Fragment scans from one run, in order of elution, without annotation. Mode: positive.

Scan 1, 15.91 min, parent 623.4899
peak_mz | relative abundance
---: | ---:
621.459 | 1.00
623.491 | 0.18
343.101 | 0.11
299.198 | 0.09
367.192 | 0.04
325.108 | 0.03
565.287 | 0.02
321.150 | 0.02
300.193 | 0.02
523.104 | 0.01
344.167 | 0.01
577.363 | 0.01
511.256 | 0.01
604.293 | 0.01
605.431 | 0.01
419.230 | 0.01
355.327 | 0.01
382.991 | 0.01

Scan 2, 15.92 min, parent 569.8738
peak_mz | relative abundance
---: | ---:
325.140 | 1.00
326.183 | 0.22
553.252 | 0.13
299.136 | 0.12
371.250 | 0.11
498.417 | 0.10
327.181 | 0.09
552.379 | 0.08
554.299 | 0.07
499.275 | 0.07
550.617 | 0.07
235.084 | 0.07
525.243 | 0.07
483.216 | 0.06
469.261 | 0.06
500.253 | 0.06
271.125 | 0.05
328.175 | 0.05

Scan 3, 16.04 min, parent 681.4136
peak_mz | relative abundance
---: | ---:
343.152 | 1.00
299.175 | 0.93
300.177 | 0.25
344.158 | 0.17
325.201 | 0.08
679.345 | 0.05
345.166 | 0.04
637.585 | 0.02
507.473 | 0.02
342.413 | 0.02
552.234 | 0.02
679.627 | 0.02
635.059 | 0.02
301.159 | 0.01
644.179 | 0.01
439.430 | 0.01
425.147 | 0.01
339.247 | 0.01

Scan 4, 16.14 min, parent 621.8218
peak_mz | relative abundance
---: | ---:
343.201 | 1.00
367.241 | 0.73
299.247 | 0.52
303.098 | 0.27
313.223 | 0.26
603.404 | 0.25
605.314 | 0.23
486.241 | 0.23
562.274 | 0.23
226.991 | 0.23
265.177 | 0.22
508.304 | 0.19
492.428 | 0.18
368.332 | 0.18
271.025 | 0.18
613.178 | 0.17
325.044 | 0.17
533.349 | 0.17

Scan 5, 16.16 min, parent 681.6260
peak_mz | relative abundance
---: | ---:
299.175 | 1.00
343.153 | 0.89
679.418 | 0.56
344.149 | 0.21
325.190 | 0.20
663.443 | 0.19
300.171 | 0.19
377.256 | 0.12
597.183 | 0.11
661.405 | 0.10
662.339 | 0.10
580.395 | 0.09
614.564 | 0.08
611.395 | 0.08
425.354 | 0.08
379.263 | 0.07
563.316 | 0.07
475.177 | 0.06

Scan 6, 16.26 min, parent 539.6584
peak_mz | relative abundance
---: | ---:
299.178 | 1.00
325.133 | 0.72
343.173 | 0.24
300.208 | 0.21
326.184 | 0.13
327.198 | 0.03
344.130 | 0.03
301.198 | 0.02
467.319 | 0.02
333.233 | 0.01
468.290 | 0.01
501.178 | 0.01
469.329 | 0.01
311.294 | 0.01
537.237 | 0.01

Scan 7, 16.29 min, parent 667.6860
peak_mz | relative abundance
---: | ---:
311.139 | 1.00
325.204 | 0.93
665.471 | 0.81
649.435 | 0.44
631.326 | 0.23
299.167 | 0.23
650.495 | 0.21
519.272 | 0.19
621.289 | 0.19
413.298 | 0.18
623.381 | 0.18
435.205 | 0.16
609.324 | 0.16
247.159 | 0.15
326.083 | 0.14
561.272 | 0.14
632.451 | 0.14
463.263 | 0.14

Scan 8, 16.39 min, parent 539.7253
peak_mz | relative abundance
---: | ---:
299.172 | 1.00
325.134 | 0.51
343.139 | 0.23
300.166 | 0.19
326.147 | 0.06
344.169 | 0.06
327.144 | 0.03
469.341 | 0.02
468.267 | 0.02
467.284 | 0.02
263.147 | 0.01
301.153 | 0.01
500.167 | 0.01
311.180 | 0.01

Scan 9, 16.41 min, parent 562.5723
peak_mz | relative abundance
---: | ---:
303.154 | 1.00
499.330 | 0.93
321.149 | 0.50
500.352 | 0.36
285.176 | 0.25
261.122 | 0.21
243.178 | 0.19
304.198 | 0.16
322.149 | 0.15
481.435 | 0.10
239.143 | 0.10
257.242 | 0.08
517.248 | 0.08
299.178 | 0.08
225.165 | 0.07
343.134 | 0.07
286.188 | 0.06
262.182 | 0.05

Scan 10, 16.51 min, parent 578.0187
peak_mz | relative abundance
---: | ---:
299.157 | 1.00
533.322 | 0.47
300.133 | 0.40
575.350 | 0.37
576.459 | 0.37
283.142 | 0.36
570.929 | 0.28
576.210 | 0.27
463.272 | 0.24
559.348 | 0.23
494.897 | 0.23
323.048 | 0.23
341.229 | 0.23
325.366 | 0.21
439.485 | 0.20
513.085 | 0.20
487.523 | 0.19
320.967 | 0.18

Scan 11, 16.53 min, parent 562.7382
peak_mz | relative abundance
---: | ---:
499.330 | 1.00
303.157 | 0.50
500.361 | 0.34
285.190 | 0.16
261.139 | 0.16
243.145 | 0.15
321.146 | 0.15
343.189 | 0.11
304.180 | 0.09
299.177 | 0.08
517.375 | 0.07
239.158 | 0.07
481.399 | 0.06
321.998 | 0.06
262.094 | 0.05
257.193 | 0.05
501.281 | 0.04
225.153 | 0.03

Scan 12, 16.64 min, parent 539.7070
peak_mz | relative abundance
---: | ---:
325.148 | 1.00
326.098 | 0.19
299.160 | 0.10
467.294 | 0.04
469.367 | 0.04
426.272 | 0.02
334.324 | 0.02
327.079 | 0.02
333.234 | 0.01
343.297 | 0.01
384.304 | 0.01
468.274 | 0.01

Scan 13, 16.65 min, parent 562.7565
peak_mz | relative abundance
---: | ---:
499.365 | 1.00
500.351 | 0.38
261.142 | 0.12
243.147 | 0.10
303.152 | 0.08
481.347 | 0.08
501.354 | 0.06
285.192 | 0.06
517.368 | 0.05
482.386 | 0.04
239.182 | 0.04
262.085 | 0.04
225.201 | 0.03
257.168 | 0.02
244.186 | 0.02
304.229 | 0.02
518.114 | 0.02
240.135 | 0.02

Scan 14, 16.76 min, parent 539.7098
peak_mz | relative abundance
---: | ---:
325.154 | 1.00
326.189 | 0.15
299.179 | 0.10
467.272 | 0.03
468.340 | 0.03
300.098 | 0.02
469.417 | 0.02
425.366 | 0.02
466.023 | 0.02
495.366 | 0.02
234.836 | 0.02
327.094 | 0.02
300.249 | 0.01
343.108 | 0.01
287.053 | 0.01
384.272 | 0.01
359.334 | 0.01
193.022 | 0.01

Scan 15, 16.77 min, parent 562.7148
peak_mz | relative abundance
---: | ---:
499.380 | 1.00
500.356 | 0.28
261.122 | 0.16
481.359 | 0.12
243.152 | 0.10
303.162 | 0.09
501.406 | 0.07
517.353 | 0.07
285.136 | 0.05
482.383 | 0.04
239.164 | 0.03
257.128 | 0.03
262.153 | 0.02
244.138 | 0.02
518.133 | 0.02
518.409 | 0.02
240.112 | 0.01
403.374 | 0.01

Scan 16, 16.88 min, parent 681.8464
peak_mz | relative abundance
---: | ---:
325.155 | 1.00
326.160 | 0.13
663.441 | 0.13
299.256 | 0.05
447.225 | 0.05
664.443 | 0.05
610.379 | 0.05
379.288 | 0.04
609.397 | 0.03
361.287 | 0.02
638.456 | 0.02
612.426 | 0.02
319.229 | 0.01
327.140 | 0.01
251.209 | 0.01
449.255 | 0.01

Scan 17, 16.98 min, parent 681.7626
peak_mz | relative abundance
---: | ---:
325.142 | 1.00
326.143 | 0.14
663.445 | 0.13
361.255 | 0.06
379.333 | 0.06
447.350 | 0.06
610.296 | 0.06
299.160 | 0.05
609.332 | 0.04
343.242 | 0.04
664.434 | 0.04
679.519 | 0.04
637.372 | 0.03
380.194 | 0.03
300.179 | 0.02
475.260 | 0.02
665.445 | 0.02
448.255 | 0.02

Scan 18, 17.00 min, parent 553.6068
peak_mz | relative abundance
---: | ---:
299.169 | 1.00
325.124 | 0.58
300.222 | 0.18
326.137 | 0.17
343.163 | 0.16
344.172 | 0.06
481.314 | 0.03
483.324 | 0.02
524.711 | 0.02
248.804 | 0.02
327.152 | 0.02
283.209 | 0.02
383.178 | 0.02
347.228 | 0.02
537.241 | 0.02
257.146 | 0.01
551.364 | 0.01
339.138 | 0.01

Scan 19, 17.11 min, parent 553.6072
peak_mz | relative abundance
---: | ---:
299.149 | 1.00
325.168 | 0.78
300.196 | 0.24
343.109 | 0.15
326.158 | 0.14
344.163 | 0.05
481.334 | 0.03
327.172 | 0.02
469.115 | 0.02
551.492 | 0.02
498.397 | 0.02
428.022 | 0.02
292.084 | 0.02
507.141 | 0.02
347.331 | 0.02
529.491 | 0.02
319.277 | 0.01
545.959 | 0.01

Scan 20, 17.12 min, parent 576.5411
peak_mz | relative abundance
---: | ---:
513.399 | 1.00
303.153 | 0.53
299.198 | 0.32
261.159 | 0.21
321.114 | 0.20
514.361 | 0.20
343.101 | 0.17
285.160 | 0.15
243.150 | 0.15
531.258 | 0.14
559.268 | 0.08
257.119 | 0.07
304.153 | 0.06
530.748 | 0.06
344.122 | 0.06
322.236 | 0.05
300.158 | 0.05
469.405 | 0.05

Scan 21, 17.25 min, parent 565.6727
peak_mz | relative abundance
---: | ---:
299.182 | 1.00
343.174 | 0.56
325.106 | 0.20
300.147 | 0.12
500.295 | 0.09
501.379 | 0.08
344.138 | 0.07
547.157 | 0.06
520.255 | 0.05
546.391 | 0.05
563.434 | 0.04
436.155 | 0.04
323.168 | 0.04
547.394 | 0.03
548.436 | 0.03
326.141 | 0.03
530.261 | 0.03
305.241 | 0.03

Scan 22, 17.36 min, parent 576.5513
peak_mz | relative abundance
---: | ---:
513.320 | 1.00
303.176 | 0.57
261.139 | 0.23
321.113 | 0.22
514.344 | 0.21
304.173 | 0.15
285.165 | 0.14
343.199 | 0.14
299.148 | 0.13
243.178 | 0.13
531.235 | 0.11
239.137 | 0.09
217.207 | 0.07
257.196 | 0.06
514.028 | 0.05
530.865 | 0.05
229.146 | 0.04
322.063 | 0.04

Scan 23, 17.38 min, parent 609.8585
peak_mz | relative abundance
---: | ---:
327.215 | 1.00
591.313 | 0.89
356.010 | 0.71
325.094 | 0.69
354.971 | 0.66
299.140 | 0.61
592.314 | 0.52
183.079 | 0.50
342.386 | 0.45
590.233 | 0.44
440.657 | 0.42
352.211 | 0.40
303.182 | 0.39
524.698 | 0.34
563.277 | 0.34
367.201 | 0.34
268.889 | 0.34
569.257 | 0.31

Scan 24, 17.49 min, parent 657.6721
peak_mz | relative abundance
---: | ---:
319.227 | 1.00
375.260 | 0.50
559.127 | 0.21
320.249 | 0.13
376.267 | 0.09
487.344 | 0.08
655.450 | 0.07
377.259 | 0.06
640.356 | 0.06
343.133 | 0.06
592.400 | 0.05
339.204 | 0.04
594.430 | 0.04
509.313 | 0.04
639.396 | 0.04
641.351 | 0.04
649.773 | 0.04
403.224 | 0.04

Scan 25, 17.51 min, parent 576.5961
peak_mz | relative abundance
---: | ---:
513.373 | 1.00
514.339 | 0.32
303.170 | 0.27
243.156 | 0.19
261.153 | 0.14
285.156 | 0.12
321.151 | 0.10
531.376 | 0.09
495.418 | 0.08
239.152 | 0.07
343.213 | 0.07
299.156 | 0.06
304.187 | 0.06
515.321 | 0.05
262.096 | 0.05
286.189 | 0.04
533.069 | 0.02
257.144 | 0.02

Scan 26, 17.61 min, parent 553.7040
peak_mz | relative abundance
---: | ---:
325.153 | 1.00
299.164 | 0.20
326.089 | 0.13
483.303 | 0.09
482.410 | 0.06
481.405 | 0.03
525.456 | 0.03
347.214 | 0.02
495.137 | 0.02
445.741 | 0.02
343.169 | 0.02
535.090 | 0.02
547.242 | 0.02
535.459 | 0.02
340.209 | 0.02
495.496 | 0.02
523.814 | 0.02
534.846 | 0.02

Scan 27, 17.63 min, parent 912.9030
peak_mz | relative abundance
---: | ---:
841.372 | 1.00
842.386 | 0.51
869.431 | 0.39
894.402 | 0.34
870.371 | 0.21
895.423 | 0.17
868.458 | 0.14
483.155 | 0.10
679.290 | 0.10
851.429 | 0.09
697.275 | 0.08
501.137 | 0.08
839.436 | 0.08
840.483 | 0.08
484.194 | 0.08
744.339 | 0.07
823.325 | 0.06
713.296 | 0.05

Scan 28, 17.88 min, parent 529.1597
peak_mz | relative abundance
---: | ---:
483.159 | 1.00
458.125 | 0.92
459.107 | 0.29
484.147 | 0.29
341.060 | 0.23
412.173 | 0.15
481.152 | 0.15
455.202 | 0.13
439.199 | 0.11
482.143 | 0.09
456.186 | 0.09
342.008 | 0.08
411.168 | 0.07
465.194 | 0.06
413.200 | 0.05
486.108 | 0.04
485.061 | 0.04
510.258 | 0.04

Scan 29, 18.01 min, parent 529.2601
peak_mz | relative abundance
---: | ---:
483.142 | 1.00
458.126 | 0.89
484.155 | 0.27
459.113 | 0.21
341.032 | 0.18
455.174 | 0.16
481.132 | 0.15
412.144 | 0.12
411.122 | 0.11
439.146 | 0.11
482.149 | 0.11
342.073 | 0.07
413.115 | 0.05
460.148 | 0.05
426.049 | 0.05
456.195 | 0.04
485.137 | 0.04
486.089 | 0.04

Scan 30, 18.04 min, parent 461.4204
peak_mz | relative abundance
---: | ---:
181.071 | 1.00
429.307 | 0.25
182.061 | 0.24
428.235 | 0.22
151.083 | 0.19
153.060 | 0.18
361.911 | 0.15
305.110 | 0.11
442.226 | 0.10
177.037 | 0.10
410.768 | 0.10
441.836 | 0.09
401.402 | 0.07
395.463 | 0.06
437.489 | 0.06
191.114 | 0.06
166.910 | 0.05
445.209 | 0.05

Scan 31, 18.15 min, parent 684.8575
peak_mz | relative abundance
---: | ---:
666.595 | 1.00
667.597 | 0.46
429.080 | 0.20
668.579 | 0.14
586.460 | 0.08
585.974 | 0.07
431.058 | 0.06
384.316 | 0.05
586.688 | 0.05
430.012 | 0.04
593.766 | 0.04
648.426 | 0.04
648.710 | 0.04
355.133 | 0.04
631.521 | 0.03
583.639 | 0.03
595.505 | 0.03
354.950 | 0.03

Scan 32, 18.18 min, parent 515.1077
peak_mz | relative abundance
---: | ---:
469.109 | 1.00
444.118 | 0.97
470.043 | 0.41
445.068 | 0.30
467.156 | 0.23
398.180 | 0.22
492.071 | 0.20
495.204 | 0.18
492.349 | 0.17
455.221 | 0.17
495.556 | 0.17
425.251 | 0.15
494.030 | 0.15
453.182 | 0.14
512.746 | 0.14
499.139 | 0.13
471.089 | 0.13
497.306 | 0.12

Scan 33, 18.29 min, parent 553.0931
peak_mz | relative abundance
---: | ---:
361.912 | 1.00
492.128 | 0.22
491.235 | 0.15
523.632 | 0.15
523.985 | 0.14
362.857 | 0.14
494.827 | 0.13
491.698 | 0.12
455.235 | 0.12
493.191 | 0.12
523.343 | 0.11
474.149 | 0.10
496.093 | 0.10
473.658 | 0.10
523.123 | 0.10
471.689 | 0.09
363.817 | 0.08
472.081 | 0.08

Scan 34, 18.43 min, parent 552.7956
peak_mz | relative abundance
---: | ---:
361.882 | 1.00
472.698 | 0.21
492.917 | 0.21
493.513 | 0.20
455.196 | 0.19
362.882 | 0.19
523.156 | 0.18
491.488 | 0.18
523.590 | 0.17
473.795 | 0.17
493.828 | 0.16
491.960 | 0.16
471.685 | 0.15
492.507 | 0.14
494.263 | 0.14
495.848 | 0.13
491.057 | 0.12
494.050 | 0.10

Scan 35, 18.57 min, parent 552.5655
peak_mz | relative abundance
---: | ---:
361.904 | 1.00
491.784 | 0.14
523.048 | 0.12
524.070 | 0.12
491.547 | 0.12
493.970 | 0.12
493.756 | 0.11
490.784 | 0.11
472.573 | 0.10
490.518 | 0.09
492.679 | 0.09
494.443 | 0.09
541.209 | 0.09
490.029 | 0.09
455.177 | 0.08
362.875 | 0.08
498.935 | 0.08
473.976 | 0.08

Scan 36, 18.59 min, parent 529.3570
peak_mz | relative abundance
---: | ---:
483.118 | 1.00
458.111 | 0.80
484.112 | 0.28
459.085 | 0.21
455.126 | 0.12
341.031 | 0.11
342.070 | 0.10
505.131 | 0.08
483.672 | 0.08
439.190 | 0.08
484.302 | 0.07
503.449 | 0.07
502.797 | 0.07
515.460 | 0.07
504.589 | 0.07
501.604 | 0.06
412.121 | 0.06
411.189 | 0.06

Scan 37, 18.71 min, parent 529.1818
peak_mz | relative abundance
---: | ---:
458.121 | 1.00
483.154 | 0.72
484.104 | 0.26
459.165 | 0.22
439.100 | 0.16
411.120 | 0.15
341.023 | 0.15
506.322 | 0.15
501.691 | 0.14
455.201 | 0.13
510.698 | 0.12
482.137 | 0.12
471.140 | 0.11
500.780 | 0.11
502.397 | 0.11
465.153 | 0.11
504.287 | 0.10
488.045 | 0.10

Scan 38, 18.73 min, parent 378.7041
peak_mz | relative abundance
---: | ---:
332.885 | 1.00
278.881 | 0.91
320.868 | 0.65
269.008 | 0.54
270.008 | 0.38
359.225 | 0.37
334.117 | 0.36
333.841 | 0.31
356.245 | 0.27
304.852 | 0.26
297.102 | 0.25
355.978 | 0.24
323.389 | 0.24
324.074 | 0.22
227.147 | 0.21
338.207 | 0.20
259.804 | 0.20
322.026 | 0.19

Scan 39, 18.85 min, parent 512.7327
peak_mz | relative abundance
---: | ---:
511.172 | 1.00
503.719 | 0.66
491.171 | 0.49
494.694 | 0.41
487.048 | 0.40
492.587 | 0.36
492.880 | 0.34
490.463 | 0.30
495.696 | 0.29
493.351 | 0.28
490.714 | 0.28
485.758 | 0.28
489.056 | 0.27
494.144 | 0.26
504.353 | 0.26
490.128 | 0.25
499.148 | 0.25
451.151 | 0.24

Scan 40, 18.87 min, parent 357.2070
peak_mz | relative abundance
---: | ---:
325.138 | 1.00
282.954 | 0.15
326.122 | 0.14
340.250 | 0.14
292.931 | 0.11
252.924 | 0.11
340.825 | 0.10
338.836 | 0.10
286.134 | 0.06
170.022 | 0.06
335.994 | 0.06
312.119 | 0.05
346.053 | 0.05
297.897 | 0.05
292.742 | 0.05
285.084 | 0.04
237.899 | 0.04
279.209 | 0.04

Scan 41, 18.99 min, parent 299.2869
peak_mz | relative abundance
---: | ---:
280.062 | 1.00
238.951 | 0.98
280.799 | 0.66
185.927 | 0.56
252.871 | 0.45
253.864 | 0.39
199.905 | 0.34
235.241 | 0.29
263.174 | 0.25
236.884 | 0.24
254.062 | 0.24
255.111 | 0.23
272.211 | 0.23
275.741 | 0.21
143.175 | 0.17
226.085 | 0.15
283.088 | 0.14
282.214 | 0.13

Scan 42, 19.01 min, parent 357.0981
peak_mz | relative abundance
---: | ---:
325.193 | 1.00
241.896 | 0.20
340.023 | 0.15
286.101 | 0.13
326.199 | 0.12
282.910 | 0.12
343.155 | 0.11
279.772 | 0.11
330.834 | 0.10
270.988 | 0.09
307.873 | 0.09
283.917 | 0.08
337.969 | 0.08
311.893 | 0.07
141.141 | 0.07
292.896 | 0.06
294.022 | 0.06
206.241 | 0.06

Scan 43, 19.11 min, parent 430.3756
peak_mz | relative abundance
---: | ---:
412.238 | 1.00
413.278 | 0.24
414.302 | 0.12
412.909 | 0.10
394.219 | 0.09
214.050 | 0.08
358.196 | 0.07
214.928 | 0.06
395.167 | 0.06
320.053 | 0.06
341.116 | 0.05
316.053 | 0.05
411.108 | 0.04
411.335 | 0.04
356.166 | 0.04
200.866 | 0.03
225.022 | 0.03
416.772 | 0.03

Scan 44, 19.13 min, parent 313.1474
peak_mz | relative abundance
---: | ---:
257.282 | 1.00
192.209 | 0.84
123.155 | 0.74
308.738 | 0.68
296.147 | 0.62
285.085 | 0.36
173.204 | 0.32
248.981 | 0.32
181.147 | 0.30
121.146 | 0.27
159.116 | 0.24
296.709 | 0.23
269.835 | 0.22
243.147 | 0.20
136.958 | 0.11
281.293 | 0.10
256.174 | 0.09
117.081 | 0.04

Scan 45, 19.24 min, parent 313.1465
peak_mz | relative abundance
---: | ---:
110.147 | 1.00
233.022 | 0.49
239.230 | 0.40
173.052 | 0.36
109.108 | 0.36
185.159 | 0.32
270.305 | 0.30
257.157 | 0.27
159.022 | 0.25
250.272 | 0.25
297.084 | 0.19
145.147 | 0.18
221.208 | 0.15
197.178 | 0.15
255.084 | 0.13
294.273 | 0.09
182.146 | 0.07
293.832 | 0.06

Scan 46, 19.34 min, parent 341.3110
peak_mz | relative abundance
---: | ---:
271.303 | 1.00
139.178 | 0.86
286.309 | 0.75
249.835 | 0.68
324.115 | 0.56
316.092 | 0.56
311.834 | 0.56
255.990 | 0.52
173.084 | 0.44
121.115 | 0.43
101.049 | 0.41
320.834 | 0.40
282.980 | 0.29
280.047 | 0.11
103.031 | 0.08

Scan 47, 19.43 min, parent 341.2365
peak_mz | relative abundance
---: | ---:
117.077 | 1.00
285.227 | 0.44
323.147 | 0.39
113.115 | 0.35
190.115 | 0.31
264.991 | 0.29
328.255 | 0.27
249.241 | 0.25
165.115 | 0.24
306.990 | 0.21
207.240 | 0.20
295.990 | 0.20
248.084 | 0.20
111.022 | 0.19
266.053 | 0.17
121.146 | 0.16
322.087 | 0.14
145.145 | 0.14

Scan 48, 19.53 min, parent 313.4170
peak_mz | relative abundance
---: | ---:
257.295 | 1.00
123.100 | 0.67
164.960 | 0.48
272.834 | 0.37
253.965 | 0.31
295.271 | 0.22
296.303 | 0.21
255.116 | 0.18
111.084 | 0.15
215.241 | 0.11
145.148 | 0.09
163.083 | 0.08
109.144 | 0.08
273.770 | 0.08
230.177 | 0.06
292.824 | 0.02

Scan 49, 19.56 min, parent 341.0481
peak_mz | relative abundance
---: | ---:
265.194 | 1.00
285.272 | 0.78
307.084 | 0.58
179.179 | 0.52
323.835 | 0.49
282.990 | 0.47
228.241 | 0.41
296.961 | 0.37
123.017 | 0.31
216.990 | 0.28
293.741 | 0.27
306.146 | 0.25
102.115 | 0.23
329.084 | 0.23
300.147 | 0.23
268.053 | 0.20
297.339 | 0.20
194.147 | 0.19

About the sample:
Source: Fungi
Mass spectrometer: amaZon X
Study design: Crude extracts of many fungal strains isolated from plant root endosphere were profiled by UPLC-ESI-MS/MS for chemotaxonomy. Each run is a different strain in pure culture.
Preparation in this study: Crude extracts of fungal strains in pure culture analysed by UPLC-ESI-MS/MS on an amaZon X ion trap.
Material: crude extract of pure fungal culture
Setting: root endosphere isolate
Method: UPLC-ESI-MS/MS, amaZon X
Study: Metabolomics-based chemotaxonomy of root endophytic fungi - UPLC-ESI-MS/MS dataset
